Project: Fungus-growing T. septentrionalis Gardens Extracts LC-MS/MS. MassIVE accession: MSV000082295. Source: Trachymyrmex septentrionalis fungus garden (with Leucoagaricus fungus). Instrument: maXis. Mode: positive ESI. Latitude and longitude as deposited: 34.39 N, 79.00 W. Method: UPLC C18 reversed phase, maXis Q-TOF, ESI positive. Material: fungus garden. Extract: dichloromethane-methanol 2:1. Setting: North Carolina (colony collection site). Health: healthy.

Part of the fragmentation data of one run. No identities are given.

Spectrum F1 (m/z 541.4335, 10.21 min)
117.9557|168 133.9733|122 139.9865|156 151.0166|191 152.0775|173 261.1218|504 262.1148|159 262.1427|166 283.2830|122 284.2797|117
401.2750|999 498.9203|189 510.3101|180 539.2960|124

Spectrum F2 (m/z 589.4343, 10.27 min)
119.9542|125 128.0617|186 209.1111|146 269.0269|147 289.0460|209 309.1219|163 333.9702|193 352.1493|169 441.1415|125 449.2699|341
450.2753|147 531.1791|140 587.5541|999 589.4374|546

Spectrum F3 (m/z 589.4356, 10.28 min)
135.9690|129 159.9785|178 198.0898|176 284.2154|186 307.0237|132 310.3081|145 311.3092|127 353.3485|192 387.1033|126 449.2834|400
450.2781|192 454.2215|164 587.5492|999 589.4344|440

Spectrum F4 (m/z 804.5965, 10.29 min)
130.0070|135 169.0945|125 186.0172|106 239.2334|125 273.0134|107 311.2047|124 316.1947|118 580.3083|125 590.5362|146 655.5564|109
656.5532|106 691.3427|107 800.5126|121 804.5972|999

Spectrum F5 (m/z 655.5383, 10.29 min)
115.0847|85 133.0988|19 343.2917|17 352.2836|28 370.3140|30 373.2804|545 373.4058|17 374.2838|125 375.2945|27 376.2987|22
387.3202|28 652.4382|18 652.5732|24 655.5408|999

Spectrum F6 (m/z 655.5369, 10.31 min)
95.0824|16 115.0846|47 158.0865|18 334.2997|18 351.2986|21 364.9960|18 370.3144|18 373.2234|29 373.2829|489 373.3579|21
374.2816|127 375.2816|20 652.4616|25 655.5405|999

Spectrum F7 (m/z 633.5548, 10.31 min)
115.0724|215 115.0857|613 308.2906|282 333.2883|309 351.2950|420 352.3013|189 369.3125|258 509.2866|254 511.1624|177 590.6921|219
630.4623|353 630.5198|999 631.4548|465 631.5341|215

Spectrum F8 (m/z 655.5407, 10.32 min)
115.0808|126 115.9629|29 117.9595|26 237.2289|30 351.2950|109 369.3111|26 370.3145|34 371.2863|28 373.2764|354 374.2518|53
374.2826|112 399.2996|76 652.4512|44 655.5333|999

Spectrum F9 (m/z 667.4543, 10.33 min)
115.0837|237 133.1028|108 173.1447|107 237.2191|118 257.2061|157 352.2856|138 369.3027|248 551.3361|170 552.3314|169 608.3941|261
665.4240|110 665.5262|168 665.5844|166 667.4501|999

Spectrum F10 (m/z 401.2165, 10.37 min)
133.9732|107 147.1176|174 191.1384|226 210.0368|100 246.0877|114 274.1010|114 276.0909|134 325.1548|108 352.6788|999 353.0822|98
353.1804|532 353.6704|553 354.1768|179 354.6678|262

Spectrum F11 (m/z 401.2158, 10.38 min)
131.9744|234 147.1217|195 191.1487|140 264.1028|149 271.1077|272 319.9781|139 325.1406|130 339.9850|120 349.9872|176 352.6771|999
353.1832|679 353.6760|475 354.1756|120 371.9602|133

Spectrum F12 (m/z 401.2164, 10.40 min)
126.9477|201 131.9756|216 141.9783|199 267.1003|236 271.1068|201 309.9806|226 339.9886|275 349.9459|210 352.6765|999 353.1835|214
353.6691|470 354.6728|214 357.9938|269 391.7050|208
